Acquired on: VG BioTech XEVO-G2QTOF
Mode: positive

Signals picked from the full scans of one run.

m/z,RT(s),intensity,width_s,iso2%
325.121,109,3.0e2,2,-
211.063,109,2.9e2,1,-
309.031,109,2.8e2,1,-
166.063,109,2.7e2,1,-
147.044,110,6.2e2,3,-
247.055,110,6.1e2,1,-
424.064,110,6.2e2,1,-
328.129,110,3.3e2,2,-
147.076,110,2.7e2,1,-
256.996,110,2.9e2,1,-
220.083,110,3.0e2,1,-
340.109,110,4.7e2,2,-
325.112,110,4.4e2,2,-
209.103,110,3.5e2,2,-
381.042,110,4.1e2,1,-
175.119,110,5.3e2,3,-
215.113,110,4.5e2,1,-
381.053,110,2.7e2,1,-
257.001,110,2.6e2,2,-
236.061,111,2.7e2,1,-
141.962,111,2.7e2,1,-
470.121,111,5.1e2,1,-
471.112,111,5.0e2,3,-
176.093,111,2.8e2,1,-
380.037,111,5.6e2,1,-
247.055,111,5.1e2,1,-
319.084,111,3.2e2,2,-
279.101,111,2.9e2,1,-
381.047,111,4.8e2,1,-
221.095,111,3.6e2,2,-
261.042,111,3.3e2,1,-
333.999,111,2.7e2,1,-
141.957,111,3.8e2,1,-
300.104,112,3.1e2,1,-
215.110,112,3.2e2,1,-
307.078,112,5.8e2,1,-
380.043,112,5.7e2,1,-
308.087,112,3.3e2,1,-
381.042,112,4.2e2,1,-
122.067,112,2.9e2,1,-
101.023,112,5.4e2,2,-
381.059,112,2.8e2,1,-
160.078,112,2.7e2,1,-
138.089,113,4.2e2,1,-
201.041,113,3.0e2,1,-
279.094,113,2.9e2,0,-
229.156,113,4.7e2,0,-
372.116,113,4.8e2,3,-
372.106,113,2.9e2,1,-
414.238,114,2.7e2,1,-
583.166,114,3.4e2,3,-
211.063,114,2.6e2,1,-
307.084,115,5.0e2,1,-
152.056,115,4.4e2,2,-
425.027,115,2.8e2,2,-
241.151,116,5.1e2,1,-
201.044,116,2.9e2,1,-
147.049,116,3.3e2,1,-
141.959,116,5.9e2,4,-
137.066,116,4.0e2,1,-
299.116,117,5.0e2,1,-
137.063,117,5.1e2,2,-
147.046,117,3.1e2,2,-
152.059,117,2.7e2,1,-
158.003,117,3.3e2,3,-
583.165,117,3.9e2,1,-
241.152,117,3.9e2,1,-
175.121,117,3.0e2,2,-
141.962,118,4.8e2,1,-
372.112,118,5.0e2,1,-
210.064,118,3.3e2,1,-
467.217,118,2.7e2,1,-
314.184,119,3.3e2,1,-
279.090,119,2.8e2,0,-
175.115,120,2.9e2,0,-
241.151,120,4.0e2,2,-
314.176,120,4.2e2,1,-
342.147,120,3.0e2,1,-
181.089,121,2.7e2,2,-
141.959,121,4.7e2,7,-
361.141,121,3.7e2,2,-
110.020,122,2.8e2,1,-
229.155,122,5.6e2,4,-
342.144,123,3.8e2,2,-
175.119,123,3.6e2,1,-
195.068,123,4.6e2,4,-
178.050,123,2.8e2,1,-
153.041,123,5.6e2,3,-
255.163,123,2.8e2,2,-
203.084,125,6.4e2,2,-
275.112,125,3.2e2,2,-
127.040,125,2.7e2,3,-
203.080,125,4.6e2,2,-
145.050,125,4.5e2,2,-
159.964,125,2.9e2,2,-
253.128,125,5.6e2,2,-
291.085,126,5.2e2,1,-
175.120,126,4.2e2,1,-
308.091,126,4.1e2,1,-
144.048,126,3.5e2,2,-
253.130,126,2.6e2,1,-
178.125,127,3.9e2,1,-
303.082,127,3.2e2,1,-
158.004,127,2.8e2,3,-
132.103,127,2.7e2,1,-
307.112,127,2.7e2,0,-
178.127,127,4.3e2,2,-
303.087,128,2.8e2,2,-
175.119,128,3.2e2,1,-
175.121,128,3.0e2,0,-
111.022,130,3.3e2,1,-
306.096,130,3.3e2,1,-
158.004,130,3.0e2,3,-
128.951,130,3.1e2,1,-
175.120,130,2.9e2,2,-
130.967,131,4.2e2,2,-
141.957,131,3.5e2,1,-
324.094,131,2.9e2,1,-
197.083,131,3.3e2,2,-
182.985,132,2.8e2,2,-
128.951,132,3.4e2,1,-
158.003,132,3.8e2,3,-
186.957,132,6.1e2,8,-
111.021,132,2.9e2,2,-
192.067,133,5.1e2,1,-
141.960,133,4.2e2,1,-
192.070,133,3.4e2,1,-
130.967,134,4.0e2,2,-
211.085,134,4.0e2,1,-
158.007,134,3.1e2,1,-
175.120,134,3.7e2,1,-
147.049,134,3.6e2,1,-
302.127,134,3.7e2,1,-
141.959,135,4.5e2,3,-
101.043,135,2.9e2,1,-
186.955,135,5.5e2,2,-
129.038,135,4.5e2,1,-
138.052,135,3.5e2,1,-
111.019,136,2.6e2,1,-
225.080,136,3.1e2,1,-
253.129,137,2.7e2,1,-
111.021,137,2.9e2,4,-
130.050,137,3.3e2,1,-
158.005,137,3.2e2,1,-
247.128,137,2.9e2,0,-
226.070,138,4.1e2,2,-
275.110,138,3.6e2,1,-
231.052,138,3.0e2,1,-
186.955,138,4.9e2,1,-
226.073,138,3.2e2,1,-
130.967,139,4.5e2,2,-
306.044,139,4.6e2,4,-
236.135,139,2.9e2,1,-
110.020,139,3.4e2,1,-
175.119,139,3.2e2,2,-
158.002,139,3.8e2,1,-
127.039,139,3.6e2,2,-
236.133,139,5.7e2,2,-
178.051,140,3.4e2,2,-
110.020,140,3.4e2,1,-
138.056,140,2.7e2,1,-
103.054,140,5.3e2,3,-
486.218,141,6.1e2,2,-
111.019,141,3.8e2,2,-
455.170,141,2.7e2,2,-
130.966,141,3.3e2,1,-
107.049,142,4.0e2,1,-
159.083,142,2.9e2,1,-
359.095,142,3.1e2,1,-
110.020,142,2.9e2,3,-
196.062,143,4.0e2,2,-
384.126,143,3.5e2,1,-
111.018,143,3.2e2,1,-
140.068,143,3.4e2,1,-
365.197,143,5.6e2,2,-
252.073,143,2.9e2,1,-
130.967,143,3.8e2,3,-
186.953,144,3.9e2,1,-
486.212,144,3.3e2,1,-
186.957,144,5.9e2,3,-
385.106,144,3.1e2,1,-
373.050,144,2.9e2,1,-
140.072,144,3.5e2,3,-
385.115,144,3.9e2,1,-
320.135,144,6.1e2,6,-
223.055,144,3.0e2,2,-
241.057,144,2.9e2,0,-
111.021,144,2.9e2,1,-
141.958,145,4.0e2,1,-
486.220,145,3.3e2,1,-
131.049,145,2.8e2,1,-
162.055,146,6.2e2,2,-
178.090,146,6.5e2,2,-
162.058,146,3.0e2,1,-
359.102,146,2.6e2,1,-
161.065,147,5.3e2,1,-
110.021,147,3.0e2,1,-
194.085,147,3.9e2,2,-
290.086,147,2.7e2,1,-
109.028,147,4.0e2,1,-
